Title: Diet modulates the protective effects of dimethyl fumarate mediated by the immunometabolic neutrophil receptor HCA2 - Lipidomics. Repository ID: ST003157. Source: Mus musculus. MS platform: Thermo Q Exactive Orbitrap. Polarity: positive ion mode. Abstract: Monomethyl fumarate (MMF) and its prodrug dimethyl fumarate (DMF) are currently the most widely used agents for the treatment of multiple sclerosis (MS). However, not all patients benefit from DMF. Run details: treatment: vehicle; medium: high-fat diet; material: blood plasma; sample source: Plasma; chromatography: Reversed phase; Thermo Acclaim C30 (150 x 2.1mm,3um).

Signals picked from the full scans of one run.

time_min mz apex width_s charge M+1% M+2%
11.30 1600.658 2.4e6 20 - - -
11.30 2020.967 1.9e6 10 2 184 -
11.30 2414.764 1.9e6 10 1 100 -
11.35 1585.652 4.0e6 7 1 83 -
11.35 1999.479 2.3e6 13 - - -
11.35 1991.455 2.3e6 7 - - -
11.35 1606.183 1.6e6 30 2 152 -
11.35 2029.954 1.2e6 10 - - -
11.35 2385.236 1.2e6 14 - - -
11.35 2033.453 1.0e6 11 1 109 -
11.35 1581.669 7.7e5 14 - - -
11.38 605.550 5.7e6 14 1 48 -
11.38 1576.122 4.7e6 19 1 130 98
11.38 1235.376 3.0e6 14 2 172 -
11.38 1990.956 2.9e6 11 - - -
11.38 1597.644 2.8e6 8 1 33 -
11.38 1628.168 2.6e6 14 2 187 -
11.38 637.554 2.1e6 14 1 44 -
11.38 1568.163 2.1e6 17 - - -
11.38 1587.156 2.1e6 11 - - -
11.38 882.603 1.8e6 12 1 56 -
11.38 1651.167 1.7e6 14 1 102 -
11.38 684.559 1.4e6 17 - - -
11.38 1570.174 1.3e6 23 - - -
11.38 2403.758 1.2e6 11 1 109 108
11.38 1675.159 1.1e6 12 - - -
11.38 1468.889 1.1e6 12 - - -
11.42 1618.174 5.4e6 17 1 97 -
11.42 1662.162 4.5e6 17 1 111 54
11.42 824.557 4.3e6 23 1 47 -
11.42 809.085 3.0e6 17 - - -
11.42 1213.376 1.9e6 17 2 125 -
11.42 1269.365 1.1e6 14 2 149 -
11.42 845.650 1.1e6 14 - - -
11.42 808.503 1.1e6 12 - - -
11.42 1475.105 9.7e5 12 - - -
11.42 1303.858 7.9e5 12 - - -
11.42 1188.877 7.4e5 12 - - -
11.42 1247.872 7.4e5 12 - - -
11.48 848.616 4.0e6 18 1 54 -
11.54 832.581 1.1e7 18 1 53 -
11.54 782.571 6.2e6 80 1 43 -
11.54 944.558 2.7e6 12 - - -
11.54 806.568 1.1e6 96 - - -
11.54 866.538 1.1e6 12 - - -
11.54 890.588 1.1e6 12 - - -
11.54 780.550 9.8e5 13 - - -
11.58 748.586 1.0e7 20 1 44 12
11.58 818.603 8.3e6 16 1 52 -
11.58 835.667 4.9e6 16 - - -
11.58 844.618 3.4e6 16 - - -
11.58 1552.129 2.8e6 12 - - -
11.58 745.623 2.3e6 16 - - -
11.64 1644.191 1.0e7 20 1 111 -
11.64 1530.147 6.3e6 13 1 92 -
11.64 766.537 6.0e6 13 1 44 -
11.64 1251.395 2.5e6 17 2 144 -
11.64 884.614 1.7e6 20 - - -
11.64 1226.890 1.4e6 20 2 133 -
11.64 758.605 1.3e6 16 - - -
11.64 1442.871 1.3e6 13 - - -
11.64 766.573 1.1e6 20 - - -
11.64 846.634 1.0e6 13 - - -
11.64 1611.666 9.4e5 18 1 85 -
11.68 1556.161 7.1e6 13 1 95 47
11.68 1602.139 5.8e6 13 1 83 -
11.68 752.560 4.1e6 16 1 44 -
11.68 1610.216 3.7e6 17 1 101 -
11.68 1669.193 2.8e6 17 - - -
11.68 1276.402 2.5e6 13 1 116 -
11.68 1578.141 2.2e6 10 - - -
11.68 1277.907 2.1e6 13 - - -
11.68 837.512 2.0e6 13 - - -
11.68 1239.394 2.0e6 20 2 147 -
11.68 1669.698 1.8e6 13 - - -
11.68 1694.708 1.7e6 13 - - -
11.68 2053.978 1.6e6 13 - - -
11.68 1634.232 1.6e6 17 - - -
11.68 1623.671 1.6e6 13 - - -
11.68 1625.685 1.4e6 13 - - -
11.68 1635.158 1.3e6 13 1 91 -
11.68 1638.688 9.7e5 19 - - -
11.68 1246.400 7.4e5 23 - - -
11.68 2046.982 6.5e5 17 - - -
11.75 1598.209 1.0e7 17 1 98 46
11.75 1264.403 5.0e6 13 2 121 -
11.75 1620.188 4.7e6 43 1 91 -
11.75 1670.708 4.2e6 13 1 93 45
11.75 796.584 3.8e6 26 - - -
11.75 1586.212 2.7e6 13 1 85 -
11.75 1645.699 2.3e6 13 1 108 -
11.75 874.571 2.3e6 23 1 56 -
11.75 2064.001 2.1e6 17 - - -
11.75 1657.218 2.0e6 17 2 134 -
11.75 1705.202 1.9e6 17 - - -
11.75 2076.003 1.9e6 13 - - -
11.75 1682.205 1.9e6 13 2 201 -
11.75 836.111 1.5e6 14 - - -
11.75 2074.974 1.3e6 13 - - -
11.75 1656.234 1.2e6 13 - - -
11.75 1762.197 1.2e6 13 1 133 -
11.75 1640.690 1.1e6 14 - - -
11.75 859.099 1.1e6 17 - - -
11.75 1687.178 1.1e6 30 1 101 85
11.75 1716.699 1.1e6 11 - - -
11.75 1712.182 1.1e6 23 1 99 -
11.75 1679.189 1.1e6 13 - - -
11.75 1692.197 1.0e6 17 2 113 -
11.75 1274.393 1.0e6 23 - - -
11.75 1654.210 9.8e5 20 - - -
11.75 1679.696 8.2e5 17 - - -
11.75 1285.890 7.1e5 17 2 167 -
11.81 797.655 3.8e6 13 1 57 -
11.81 1738.196 2.5e6 17 1 107 -
11.81 1588.162 2.1e6 17 1 134 71
11.81 1714.191 1.7e6 19 1 81 89
11.81 847.097 1.6e6 19 1 71 -
11.81 1298.398 1.3e6 10 2 178 -
11.81 1227.894 1.3e6 26 2 87 -
11.81 1630.213 1.3e6 23 1 82 -
11.81 1668.185 1.3e6 23 - - -
11.81 635.540 1.2e6 23 - - -
11.81 842.601 9.0e5 25 - - -
11.81 1616.166 8.8e5 38 1 69 -
11.81 1273.388 7.0e5 25 - - -
11.86 926.585 8.0e6 26 1 57 18
11.86 850.571 2.4e6 26 1 43 -
11.86 791.615 1.9e6 19 - - -
11.86 1606.212 1.4e6 13 - - -
11.86 943.574 8.5e5 26 - - -
11.86 819.636 6.5e5 13 - - -
11.92 902.586 1.0e7 30 1 53 15
11.92 816.588 3.0e6 18 1 55 -
11.92 613.556 2.3e6 18 1 50 -
11.92 1554.185 1.3e6 15 1 86 -
11.92 1532.203 1.2e6 15 1 117 -
11.92 919.576 1.1e6 25 - - -
11.92 1604.198 1.0e6 15 - - -
11.92 994.573 9.4e5 29 - - -
11.92 829.605 9.2e5 12 - - -
11.92 900.571 7.0e5 34 1 62 -
11.92 1219.900 6.5e5 12 2 78 -
11.92 1194.391 4.8e5 15 - - -
11.92 918.559 3.9e5 15 - - -
11.92 821.589 3.8e5 17 - - -
11.96 742.573 7.5e6 21 1 45 -
11.96 1580.197 1.8e6 15 1 99 79
11.96 848.652 1.7e6 28 1 56 -
11.96 1559.220 1.2e6 15 - - -
11.96 803.629 1.1e6 18 - - -
11.96 892.557 7.4e5 25 - - -
11.96 893.560 6.8e5 25 1 83 -
11.96 1246.910 6.1e5 12 - - -
11.96 781.557 5.9e5 58 - - -
11.96 1612.233 5.0e5 15 - - -
11.96 746.662 4.9e5 14 - - -
11.96 1221.401 2.6e5 12 - - -
12.02 970.574 1.5e6 25 1 48 -
12.02 1637.234 9.8e5 17 1 52 -
12.02 872.654 9.4e5 19 1 52 -
12.02 1038.561 7.4e5 22 1 62 -
12.02 1490.873 3.9e5 13 1 60 -
12.02 709.515 3.5e5 16 - - -
12.02 984.590 3.4e5 13 - - -
12.02 802.098 3.3e5 11 - - -
12.02 960.544 2.6e5 14 - - -
12.02 1514.182 2.5e5 16 - - -
12.06 846.598 1.1e7 19 1 52 15
12.06 914.586 2.3e6 19 1 60 -
12.06 754.575 1.4e6 13 1 46 -
12.06 771.640 8.6e5 16 - - -
12.06 1468.892 7.0e5 13 1 94 -
12.06 878.581 5.3e5 28 - - -
12.06 1106.550 4.6e5 22 1 73 -
12.06 1000.736 4.3e5 35 - - -
12.06 982.574 3.5e5 16 - - -
12.06 862.575 3.3e5 13 - - -
12.06 870.635 3.0e5 14 - - -
12.06 856.582 3.0e5 40 - - -
12.06 676.529 3.0e5 16 - - -
12.11 563.465 5.0e5 13 1 41 -
12.11 804.551 4.6e5 55 - - -
12.11 972.544 2.7e5 16 - - -
12.11 827.665 2.7e5 10 - - -
12.11 905.562 2.6e5 13 - - -
12.11 1050.563 2.1e5 16 - - -
12.15 653.551 1.1e6 13 1 52 -
12.15 861.685 9.4e5 16 1 54 -
12.15 944.557 3.9e5 28 1 70 -
12.15 804.591 2.7e5 16 - - -
12.18 794.571 4.5e6 16 1 53 -
12.18 634.542 1.1e6 16 - - -
12.18 686.573 9.2e5 13 1 40 -
12.18 816.551 7.4e5 10 1 59 -
12.18 838.538 5.4e5 10 - - -
12.18 617.515 4.8e5 10 1 46 -
12.18 599.504 3.7e5 16 1 39 -
12.18 746.514 3.2e5 11 - - -
12.18 631.566 2.9e5 16 - - -
12.18 732.554 2.4e5 19 - - -
12.18 655.470 2.4e5 10 - - -
12.23 639.497 3.3e6 13 1 42 11
12.23 691.529 2.4e6 13 1 48 -
12.23 702.545 1.7e6 16 1 42 -
12.23 822.541 1.4e6 14 - - -
12.23 770.571 1.2e6 14 1 54 -
12.23 669.546 6.5e5 13 - - -
12.23 549.488 5.9e5 14 - - -
12.23 629.551 5.5e5 16 1 40 -
12.23 890.528 4.9e5 11 - - -
12.23 958.515 4.6e5 11 - - -
12.23 724.527 3.5e5 13 - - -
12.23 429.373 2.9e5 34 - - -
12.23 1425.093 2.2e5 11 1 101 -
12.28 660.557 7.7e6 15 1 43 11
12.28 643.531 3.3e6 15 1 48 13
12.28 958.690 2.9e6 15 1 67 21
12.28 637.556 2.7e6 14 1 45 -
12.28 589.481 2.6e6 14 1 35 -
12.28 625.520 2.0e6 15 1 44 -
12.28 800.559 2.0e6 20 1 56 -
12.28 844.619 2.0e6 18 1 62 21
12.28 681.486 1.9e6 12 1 47 -
12.28 589.556 1.7e6 15 1 41 -
12.28 1451.106 7.4e5 19 1 81 -
12.28 1477.121 7.1e5 17 1 93 60
12.28 1411.112 6.5e5 20 1 86 45
12.28 853.607 4.7e5 12 - - -
12.28 980.673 4.6e5 12 - - -
12.28 445.368 4.2e5 12 - - -
12.28 584.526 3.0e5 11 - - -
12.28 830.568 3.0e5 49 - - -
12.28 1385.093 2.7e5 16 1 84 -
12.28 1475.105 2.0e5 11 - - -
12.33 822.637 9.3e6 18 1 52 -
12.33 770.606 8.2e6 18 1 51 -
12.33 792.589 1.5e6 18 1 64 -
12.33 774.630 1.4e6 23 1 16 -
12.33 886.591 1.3e6 25 1 43 21
12.33 780.552 1.0e6 69 - - -
12.33 1461.128 8.9e5 12 - - -
12.33 339.289 7.5e5 15 - - -
12.33 976.737 7.2e5 21 1 71 -
12.33 1026.563 3.9e5 25 1 49 -
12.33 880.554 3.2e5 25 1 59 -
12.33 757.560 2.6e5 32 - - -
12.33 1094.549 2.4e5 28 - - -
12.33 729.564 2.2e5 16 - - -
12.33 1022.565 2.2e5 18 - - -
12.33 891.665 2.1e5 27 - - -
12.38 890.586 4.4e6 22 1 48 -
12.38 864.648 3.8e6 16 1 48 16
12.38 1465.123 2.1e6 16 1 87 -
12.38 1503.136 1.4e6 13 1 103 -
12.38 958.573 6.6e5 25 - - -
12.38 932.499 5.6e5 15 1 51 -
12.38 886.630 5.1e5 21 1 78 -
12.38 907.575 4.9e5 22 1 61 -
12.38 1596.230 4.3e5 13 1 115 -
12.38 859.663 4.2e5 18 - - -
12.38 1540.166 3.3e5 13 1 55 -
12.38 1605.196 3.3e5 21 - - -
12.38 805.555 2.7e5 46 - - -
12.38 954.579 2.7e5 18 - - -
12.38 1608.221 2.6e5 26 - - -
12.38 1586.144 2.4e5 18 - - -
12.43 774.542 5.0e6 16 1 47 12
12.43 984.706 3.7e6 13 1 68 24
12.43 611.540 3.3e6 13 1 39 -
12.43 796.525 2.0e6 18 1 59 19
12.43 605.551 1.9e6 16 1 51 -
12.43 1552.170 1.9e6 13 1 100 45
12.43 1590.184 1.8e6 13 1 123 57
12.43 850.630 1.5e6 22 1 62 -
12.43 1660.228 1.2e6 13 1 95 60
12.43 1634.139 1.1e6 13 1 104 -
12.43 1596.131 1.1e6 13 1 100 -
12.43 1612.154 1.1e6 18 1 83 44
12.43 876.580 1.0e6 21 - - -
12.43 1415.105 9.9e5 13 1 100 51
12.43 1575.153 9.6e5 13 1 80 -
12.43 1638.246 9.6e5 13 1 124 -
12.43 774.930 9.4e5 15 2 90 -
12.43 1526.866 9.3e5 15 1 96 36
12.43 1453.119 8.8e5 16 1 88 -
12.43 1622.211 8.6e5 21 - - -
12.43 2235.458 8.6e5 13 - - -
12.43 864.509 8.1e5 18 1 40 -
12.43 1548.170 7.9e5 13 1 98 -
12.43 821.610 7.3e5 13 - - -
12.43 1464.895 7.2e5 13 - - -
12.43 1618.213 6.8e5 13 1 86 -
12.43 801.698 6.6e5 18 - - -
12.43 1194.242 6.5e5 19 - - -
12.43 1564.167 6.4e5 16 1 67 47
12.43 796.700 6.2e5 18 1 47 -
12.43 1601.233 6.0e5 13 - - -
12.43 1698.240 5.9e5 15 1 122 66
12.43 1676.256 5.6e5 13 1 108 -
12.43 842.108 5.4e5 15 - - -
12.43 1656.229 4.8e5 13 1 109 -
12.43 1466.907 4.7e5 12 1 57 -
12.43 1538.153 4.2e5 13 - - -
12.43 796.685 4.0e5 15 - - -
12.43 1174.736 4.0e5 13 2 115 -
12.43 392.292 4.0e5 13 1 38 -
12.43 1634.237 4.0e5 24 - - -
12.43 1571.155 3.1e5 15 - - -
12.43 1280.827 2.4e5 18 - - -
12.43 855.670 2.4e5 19 - - -
12.43 361.273 2.3e5 13 - - -
12.43 823.100 2.0e5 19 - - -
12.49 928.602 4.2e6 22 1 56 18
12.49 897.680 4.6e5 19 1 71 -
12.49 945.594 4.2e5 15 - - -
12.49 1594.857 3.6e5 15 1 101 56
12.49 942.616 3.6e5 15 - - -
12.49 1194.746 3.5e5 12 - - -
12.49 1064.576 3.0e5 21 - - -
12.49 1651.242 2.8e5 15 - - -
12.49 1000.487 2.7e5 15 - - -
12.49 1672.225 2.6e5 12 - - -
12.49 848.542 2.5e5 32 - - -
12.49 1181.736 2.1e5 13 - - -
12.54 503.108 7.1e5 13 - - -
12.54 996.590 6.1e5 24 1 77 -
12.54 726.165 4.7e5 13 - - -
12.54 959.578 3.8e5 27 - - -
12.54 890.661 3.2e5 33 - - -
12.54 675.516 2.7e5 24 - - -
12.58 766.611 5.8e6 24 1 51 11
12.58 704.559 5.5e5 24 1 46 -
12.58 563.540 2.2e5 18 - - -
12.64 870.635 2.4e6 20 1 58 -
12.64 875.622 7.3e5 12 - - -
12.64 754.617 2.9e5 43 - - -
12.64 734.607 2.6e5 14 - - -
12.68 807.634 7.4e6 15 1 50 13
12.68 934.690 2.6e6 12 1 63 -
12.68 1500.851 1.9e6 12 1 88 -
12.68 863.630 1.5e6 27 - - -
12.68 761.922 1.1e6 12 2 88 -
12.68 1438.878 8.3e5 15 - - -
12.68 884.613 4.6e5 12 - - -
12.68 1253.806 4.4e5 11 - - -
12.73 575.503 8.5e6 15 1 38 -
12.73 610.541 7.7e6 15 1 37 -
12.73 1377.089 6.3e6 11 1 84 -
12.73 852.570 5.5e6 15 1 45 -
12.73 781.621 5.1e6 11 1 46 15
12.73 804.626 1.7e6 19 1 56 -
12.73 762.529 1.7e6 11 1 54 -
12.73 780.590 9.3e5 31 - - -
12.73 631.470 7.5e5 9 - - -
12.73 1156.225 5.9e5 11 2 103 -
12.73 725.512 5.9e5 11 - - -
12.79 794.602 8.3e6 15 1 49 -
12.79 820.620 4.9e6 15 1 54 -
12.79 960.706 3.6e6 16 1 59 -
12.79 716.596 1.6e6 22 - - -
12.79 1524.193 1.3e6 9 - - -
12.79 1546.179 1.2e6 20 1 72 -
12.79 842.604 1.2e6 9 - - -
12.79 1440.889 9.9e5 11 - - -
12.79 869.562 9.2e5 37 - - -
12.79 1526.197 8.1e5 20 - - -
12.79 763.677 7.9e5 11 - - -
12.79 1549.184 5.2e5 11 - - -
12.79 1400.142 4.9e5 11 - - -
12.83 1550.208 1.1e7 17 1 96 50
12.83 1572.190 6.8e6 17 1 87 60
12.83 1516.167 3.7e6 17 1 91 -
12.83 1560.227 2.7e6 17 1 73 29
12.83 1191.394 2.3e6 17 2 130 -
12.83 1624.218 1.9e6 10 1 105 87
12.83 751.524 1.6e6 26 1 43 -
12.83 966.696 1.5e6 13 1 96 -
12.83 1538.151 1.5e6 13 - - -
12.83 1582.204 1.5e6 17 1 85 92
12.83 337.273 1.5e6 16 - - -
12.83 1748.309 1.3e6 13 - - -
12.83 810.534 1.1e6 22 - - -
12.83 797.588 1.1e6 19 2 60 -
12.83 776.554 1.1e6 17 - - -
12.83 1568.184 1.0e6 13 - - -
12.83 872.613 9.3e5 16 - - -
12.83 1225.891 8.4e5 16 - - -
12.83 1648.212 5.8e5 31 - - -
12.83 1196.907 5.6e5 19 - - -
12.83 1650.218 5.3e5 30 - - -
12.89 850.630 7.6e6 16 1 60 21
12.89 1542.182 6.2e6 13 1 93 44
12.89 826.571 5.7e6 26 1 44 18
12.89 613.555 5.1e6 17 1 39 -
12.89 1602.218 3.8e6 16 1 76 -
12.89 619.529 2.5e6 17 - - -
12.89 1514.164 2.0e6 13 - - -
12.89 1585.702 1.7e6 13 1 59 -
12.89 1564.163 1.7e6 13 1 88 -
12.89 1452.171 1.2e6 13 - - -
